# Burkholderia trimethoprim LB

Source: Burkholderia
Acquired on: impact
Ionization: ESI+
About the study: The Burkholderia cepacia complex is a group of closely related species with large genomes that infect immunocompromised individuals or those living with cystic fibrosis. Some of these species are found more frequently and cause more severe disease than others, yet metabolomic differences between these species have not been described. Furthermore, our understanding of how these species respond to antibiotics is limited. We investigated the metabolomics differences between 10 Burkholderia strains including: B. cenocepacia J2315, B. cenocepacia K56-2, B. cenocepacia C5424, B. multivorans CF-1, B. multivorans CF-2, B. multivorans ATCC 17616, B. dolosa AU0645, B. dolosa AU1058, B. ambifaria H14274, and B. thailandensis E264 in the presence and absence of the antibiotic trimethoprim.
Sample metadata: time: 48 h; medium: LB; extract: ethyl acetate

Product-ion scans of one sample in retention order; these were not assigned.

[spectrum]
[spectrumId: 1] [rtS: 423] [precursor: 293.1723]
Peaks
(291.1574, 12%); (293.1724, 100%)

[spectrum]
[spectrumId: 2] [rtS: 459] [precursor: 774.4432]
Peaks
(140.0020, 16%); (212.0225, 7%); (266.1060, 18%);
(282.1377, 21%); (284.1166, 81%); (285.1196, 10%);
(300.1480, 20%); (302.1273, 63%); (303.1299, 8%);
(318.1582, 8%); (320.1374, 36%); (338.1269, 11%);
(356.1381, 12%); (511.2683, 38%); (512.2719, 10%);
(527.3004, 15%); (529.2790, 100%); (530.2820, 23%)

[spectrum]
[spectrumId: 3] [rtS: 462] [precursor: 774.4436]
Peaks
(140.0018, 18%); (212.0229, 7%); (266.1062, 19%);
(282.1376, 19%); (284.1167, 83%); (285.1199, 11%);
(300.1482, 19%); (302.1269, 60%); (303.1299, 10%);
(318.1593, 8%); (320.1380, 30%); (338.1270, 11%);
(356.1374, 12%); (367.1540, 7%); (511.2681, 35%);
(527.2987, 14%); (529.2785, 100%); (530.2811, 26%)

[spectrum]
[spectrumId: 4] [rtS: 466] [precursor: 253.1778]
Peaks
(140.0031, 5%); (158.0120, 4%); (207.1124, 16%);
(237.0651, 3%); (251.1744, 3%); (253.1770, 100%)

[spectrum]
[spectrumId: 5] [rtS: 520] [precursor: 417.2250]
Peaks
(119.0492, 86%); (120.0520, 5%); (265.1067, 7%);
(283.1186, 11%); (417.2241, 100%)

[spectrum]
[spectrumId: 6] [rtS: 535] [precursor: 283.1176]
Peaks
(91.0539, 10%); (119.0488, 100%); (120.0522, 8%);
(129.0534, 4%); (281.1725, 19%)

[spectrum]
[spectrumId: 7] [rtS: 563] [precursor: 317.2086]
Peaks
(317.1368, 4%); (317.2086, 100%)

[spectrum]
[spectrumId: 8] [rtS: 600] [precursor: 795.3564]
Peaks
(409.1738, 100%); (410.1778, 19%); (411.1790, 3%);
(795.3598, 13%)

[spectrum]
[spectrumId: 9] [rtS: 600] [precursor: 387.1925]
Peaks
(71.0487, 3%); (83.0486, 8%); (91.0546, 1%);
(101.0596, 4%); (105.0699, 1%); (119.0484, 2%);
(129.0696, 1%); (147.1162, 4%); (175.0149, 100%);
(176.0184, 6%); (181.0256, 1%); (193.0258, 2%);
(227.0468, 6%); (231.0775, 5%); (275.0677, 7%);
(331.1299, 79%); (332.1332, 12%); (387.1924, 61%)

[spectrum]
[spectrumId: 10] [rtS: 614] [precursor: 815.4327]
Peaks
(119.0855, 2%); (383.2174, 2%); (401.2298, 100%);
(402.2331, 21%); (403.2374, 3%); (437.1932, 52%);
(438.1967, 12%); (439.1982, 2%)

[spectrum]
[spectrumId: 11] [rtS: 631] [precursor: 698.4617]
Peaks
(119.0850, 100%); (120.0886, 10%); (129.0538, 3%);
(135.0800, 25%); (147.0655, 4%); (238.2524, 21%);
(281.1373, 7%); (284.2578, 14%); (401.2280, 5%);
(415.2108, 38%); (416.2137, 11%)

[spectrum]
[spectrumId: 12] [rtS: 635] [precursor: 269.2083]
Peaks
(69.0695, 2%); (72.0803, 2%); (83.0850, 3%);
(97.1005, 3%); (224.2366, 3%); (226.2526, 100%);
(269.2081, 24%)

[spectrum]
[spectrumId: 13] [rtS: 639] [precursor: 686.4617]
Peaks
(107.0855, 5%); (111.0441, 2%); (119.0851, 100%);
(120.0887, 9%); (129.0541, 4%); (133.0643, 2%);
(135.0801, 30%); (136.0835, 3%); (147.0646, 2%);
(226.2526, 26%); (227.2564, 4%); (272.2584, 18%);
(273.2621, 3%); (281.1382, 10%); (282.1407, 2%);
(415.2112, 46%); (416.2146, 11%); (417.2182, 2%)

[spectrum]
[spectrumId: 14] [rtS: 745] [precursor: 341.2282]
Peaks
(102.0547, 20%); (116.0699, 55%); (149.0228, 42%);
(341.2298, 100%)

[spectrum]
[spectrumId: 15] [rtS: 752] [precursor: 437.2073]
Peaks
(177.0015, 10%); (186.0067, 11%); (195.0125, 21%);
(204.9804, 18%); (217.0532, 12%); (222.9911, 14%);
(235.0641, 14%); (251.0756, 9%); (253.0738, 9%);
(261.0431, 31%); (270.1005, 10%); (279.0541, 27%);
(279.1059, 21%); (297.0639, 27%); (298.1318, 33%);
(307.1374, 70%); (409.1848, 8%); (437.2078, 100%)

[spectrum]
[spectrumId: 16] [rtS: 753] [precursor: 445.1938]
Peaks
(105.0331, 22%); (149.0232, 36%); (164.9614, 12%);
(184.9873, 8%); (193.9930, 12%); (202.9977, 13%);
(220.9524, 13%); (222.0244, 18%); (231.0305, 8%);
(238.9630, 13%); (250.0558, 52%); (259.0620, 9%);
(278.0872, 68%); (306.1177, 100%); (307.1204, 12%);
(324.9794, 15%); (335.0945, 8%); (351.0884, 11%)

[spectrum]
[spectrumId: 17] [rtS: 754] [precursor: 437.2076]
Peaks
(167.9962, 9%); (177.0019, 11%); (186.0070, 13%);
(195.0124, 17%); (204.9807, 19%); (217.0534, 14%);
(222.9908, 14%); (235.0640, 14%); (251.0748, 9%);
(253.0747, 9%); (261.0428, 33%); (270.1007, 10%);
(279.0535, 28%); (279.1060, 23%); (297.0642, 22%);
(298.1319, 37%); (307.1374, 78%); (437.2080, 100%)

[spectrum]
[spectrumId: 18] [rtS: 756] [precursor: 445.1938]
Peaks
(105.0332, 26%); (149.0227, 37%); (164.9623, 8%);
(192.9580, 12%); (193.9915, 13%); (197.0809, 12%);
(202.9986, 15%); (220.9519, 14%); (222.0242, 16%);
(231.0298, 8%); (238.9634, 10%); (250.0552, 45%);
(259.0614, 13%); (278.0865, 67%); (306.1181, 100%);
(324.9786, 12%); (335.0949, 9%); (351.0882, 16%)

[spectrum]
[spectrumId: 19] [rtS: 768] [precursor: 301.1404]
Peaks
(301.1408, 100%); (301.2144, 23%)

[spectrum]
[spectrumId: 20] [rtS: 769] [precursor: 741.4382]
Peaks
(683.4362, 2%); (741.4390, 100%)

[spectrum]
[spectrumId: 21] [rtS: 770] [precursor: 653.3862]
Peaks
(375.2508, 32%); (376.2540, 7%); (595.3823, 3%);
(596.3836, 1%); (653.3855, 100%)

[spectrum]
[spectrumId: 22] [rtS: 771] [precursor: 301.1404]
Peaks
(301.1403, 100%); (301.2135, 21%)

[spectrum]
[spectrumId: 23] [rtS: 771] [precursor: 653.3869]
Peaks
(375.2503, 32%); (376.2531, 6%); (567.2770, 2%);
(595.3798, 4%); (653.3864, 100%)

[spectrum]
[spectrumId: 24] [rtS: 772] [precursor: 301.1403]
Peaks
(301.1407, 100%); (301.2135, 12%)

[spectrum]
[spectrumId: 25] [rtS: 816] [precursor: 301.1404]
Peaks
(80.0490, 19%); (95.0850, 4%); (301.1409, 100%)

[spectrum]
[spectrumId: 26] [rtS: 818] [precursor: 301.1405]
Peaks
(80.0492, 11%); (95.0854, 5%); (301.1404, 100%)

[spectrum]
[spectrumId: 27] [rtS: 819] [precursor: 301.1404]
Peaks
(80.0489, 11%); (95.0851, 5%); (301.1402, 100%)

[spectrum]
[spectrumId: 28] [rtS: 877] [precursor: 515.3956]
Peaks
(85.1008, 4%); (95.0858, 6%); (112.0281, 21%);
(131.0015, 13%); (149.0119, 4%); (223.0493, 26%);
(231.1432, 37%); (240.1479, 6%); (295.1945, 15%);
(313.2054, 12%); (313.2711, 4%); (331.2151, 10%);
(350.2579, 100%); (350.7599, 36%); (351.2609, 10%);
(359.2631, 4%); (387.2412, 17%); (515.3961, 40%)

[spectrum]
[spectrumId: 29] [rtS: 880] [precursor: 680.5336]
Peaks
(115.0865, 1%); (231.1426, 13%); (240.1481, 2%);
(313.2740, 1%); (350.2575, 79%); (350.7591, 33%);
(351.2606, 9%); (351.7607, 2%); (352.2542, 1%);
(353.2659, 100%); (354.2695, 17%); (359.2626, 2%);
(387.2420, 3%); (515.3957, 33%); (515.8978, 21%);
(516.3990, 8%); (516.9015, 2%)

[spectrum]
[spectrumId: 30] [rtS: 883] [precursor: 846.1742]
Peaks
(231.1429, 1%); (350.2574, 100%); (350.7593, 44%);
(351.2602, 11%); (351.7617, 3%); (352.2549, 2%);
(359.2637, 3%); (515.3955, 38%); (515.8973, 26%);
(516.3989, 8%); (516.8996, 2%); (517.3954, 1%);
(680.5349, 2%); (681.0364, 2%)

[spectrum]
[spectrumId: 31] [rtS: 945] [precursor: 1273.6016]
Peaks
(581.2429, 18%); (582.2465, 5%); (637.3055, 100%);
(637.6374, 1%); (638.3093, 41%); (639.3120, 8%);
(640.3149, 1%); (1273.6033, 29%)

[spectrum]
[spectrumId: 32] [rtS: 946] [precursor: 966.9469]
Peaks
(329.2578, 3%); (525.1802, 3%); (581.2430, 34%);
(582.2458, 13%); (637.3054, 100%); (638.3078, 37%);
(639.3149, 8%); (654.3297, 3%); (659.2865, 82%);
(660.2902, 27%); (661.2934, 7%); (966.9449, 69%)

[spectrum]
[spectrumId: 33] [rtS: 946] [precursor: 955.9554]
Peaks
(393.0860, 1%); (525.1793, 3%); (581.2427, 31%);
(582.2455, 10%); (583.2487, 2%); (637.3049, 100%);
(638.3085, 36%); (639.3112, 8%); (640.3139, 1%)

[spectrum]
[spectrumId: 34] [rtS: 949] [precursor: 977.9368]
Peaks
(637.3047, 5%); (638.3107, 2%); (654.3297, 2%);
(659.2866, 100%); (659.7852, 2%); (660.2903, 37%);
(661.2935, 8%); (662.2979, 1%); (677.3001, 1%);
(931.4920, 1%); (974.4289, 3%); (974.9327, 6%);
(975.4366, 5%); (975.9559, 2%); (977.9374, 78%)

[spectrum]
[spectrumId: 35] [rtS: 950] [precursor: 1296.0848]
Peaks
(637.3052, 4%); (638.3090, 2%); (659.2869, 100%);
(659.7902, 3%); (660.2905, 34%); (661.2947, 9%);
(677.3006, 1%); (974.9316, 2%); (975.4439, 2%);
(977.4370, 19%); (977.9374, 20%); (978.4371, 12%);
(978.9391, 5%); (1292.5796, 2%); (1293.0806, 4%);
(1293.5922, 5%); (1294.0955, 4%); (1296.0865, 40%)

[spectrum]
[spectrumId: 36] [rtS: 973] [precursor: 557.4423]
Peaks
(71.0853, 4%); (95.0851, 6%); (112.0279, 29%);
(131.0012, 13%); (197.1285, 7%); (223.0492, 27%);
(245.1586, 83%); (254.1643, 13%); (323.2257, 25%);
(341.2362, 20%); (341.3061, 8%); (359.2486, 11%);
(378.2892, 100%); (378.7900, 42%); (379.2915, 13%);
(415.2735, 21%); (416.2762, 5%); (557.4422, 73%)

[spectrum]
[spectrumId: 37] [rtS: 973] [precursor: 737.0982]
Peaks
(245.1584, 2%); (378.2888, 22%); (378.7907, 10%);
(379.2925, 3%); (381.2973, 100%); (382.3009, 8%);
(383.3045, 1%); (557.4422, 10%); (557.9440, 6%);
(558.4451, 3%)

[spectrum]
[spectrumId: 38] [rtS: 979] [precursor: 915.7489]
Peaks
(378.2885, 100%); (378.7902, 47%); (379.2906, 13%);
(387.2932, 3%); (557.4420, 61%); (557.9429, 43%);
(558.4444, 13%); (558.9474, 7%); (736.5955, 6%);
(737.0936, 3%)

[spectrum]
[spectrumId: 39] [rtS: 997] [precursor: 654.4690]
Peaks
(70.0637, 3%); (115.0861, 10%); (226.0679, 8%);
(244.0789, 100%); (245.0822, 9%); (652.5668, 9%);
(654.4679, 49%)

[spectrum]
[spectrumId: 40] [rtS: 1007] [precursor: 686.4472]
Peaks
(89.0597, 4%); (115.0874, 7%); (683.9740, 7%);
(684.4738, 11%); (684.5576, 7%); (686.4492, 100%)

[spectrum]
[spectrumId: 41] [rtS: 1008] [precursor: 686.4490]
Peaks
(89.0603, 4%); (115.0872, 5%); (683.9722, 8%);
(684.4749, 8%); (686.4500, 100%)

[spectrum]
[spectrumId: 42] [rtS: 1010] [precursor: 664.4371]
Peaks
(133.0867, 4%); (662.4555, 8%); (664.4359, 100%)

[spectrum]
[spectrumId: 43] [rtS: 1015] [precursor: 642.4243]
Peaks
(89.0588, 4%); (640.4450, 6%); (642.4226, 100%)

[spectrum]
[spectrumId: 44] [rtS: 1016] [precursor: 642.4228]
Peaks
(89.0593, 5%); (639.9447, 9%); (640.4440, 8%);
(642.4229, 100%)

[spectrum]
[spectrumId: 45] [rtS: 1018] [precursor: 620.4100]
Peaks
(89.0596, 4%); (617.9283, 4%); (618.4330, 8%);
(620.4095, 100%)

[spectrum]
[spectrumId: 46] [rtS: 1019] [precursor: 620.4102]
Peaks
(89.0601, 4%); (617.9359, 5%); (618.4335, 7%);
(620.4101, 100%)

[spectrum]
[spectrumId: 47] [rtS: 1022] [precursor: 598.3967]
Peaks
(596.4258, 6%); (598.3973, 100%)

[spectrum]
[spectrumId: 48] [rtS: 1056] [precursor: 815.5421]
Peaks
(813.5309, 5%); (815.5433, 100%)

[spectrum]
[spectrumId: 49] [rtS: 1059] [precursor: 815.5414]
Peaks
(86.0599, 8%); (813.5220, 5%); (815.5433, 100%)

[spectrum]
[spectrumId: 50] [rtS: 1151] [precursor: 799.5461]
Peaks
(194.1280, 2%); (272.1002, 2%); (797.5309, 76%);
(799.5449, 100%)

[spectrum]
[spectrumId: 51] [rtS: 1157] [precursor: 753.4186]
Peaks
(120.9655, 5%); (753.4176, 100%)

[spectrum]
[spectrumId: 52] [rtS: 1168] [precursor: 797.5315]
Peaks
(195.0023, 4%); (797.5317, 100%)

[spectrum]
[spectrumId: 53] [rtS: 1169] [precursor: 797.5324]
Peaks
(195.0029, 4%); (797.5322, 100%)

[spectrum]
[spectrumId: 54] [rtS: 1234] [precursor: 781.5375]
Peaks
(781.5361, 100%)

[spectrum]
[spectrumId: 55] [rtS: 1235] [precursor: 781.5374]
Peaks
(176.1174, 2%); (244.1796, 2%); (257.0787, 2%);
(272.1031, 2%); (781.5372, 100%)

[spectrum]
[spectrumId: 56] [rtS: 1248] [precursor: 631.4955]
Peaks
(324.2077, 4%); (362.1882, 9%); (418.2506, 36%);
(419.2549, 10%); (474.3129, 100%); (475.3158, 30%);
(476.3199, 3%); (530.3751, 22%); (531.3778, 8%);
(586.4376, 72%); (587.4420, 32%); (588.4434, 6%)

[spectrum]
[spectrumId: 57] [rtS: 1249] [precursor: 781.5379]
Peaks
(781.5358, 100%)

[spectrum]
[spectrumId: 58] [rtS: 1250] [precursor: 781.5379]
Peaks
(272.1012, 2%); (781.5351, 100%)

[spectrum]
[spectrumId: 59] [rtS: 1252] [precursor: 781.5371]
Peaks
(272.1026, 2%); (781.5366, 100%)

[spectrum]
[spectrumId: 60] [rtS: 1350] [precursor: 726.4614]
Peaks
(195.0019, 4%); (685.4354, 100%); (686.4387, 49%);
(687.4416, 12%)
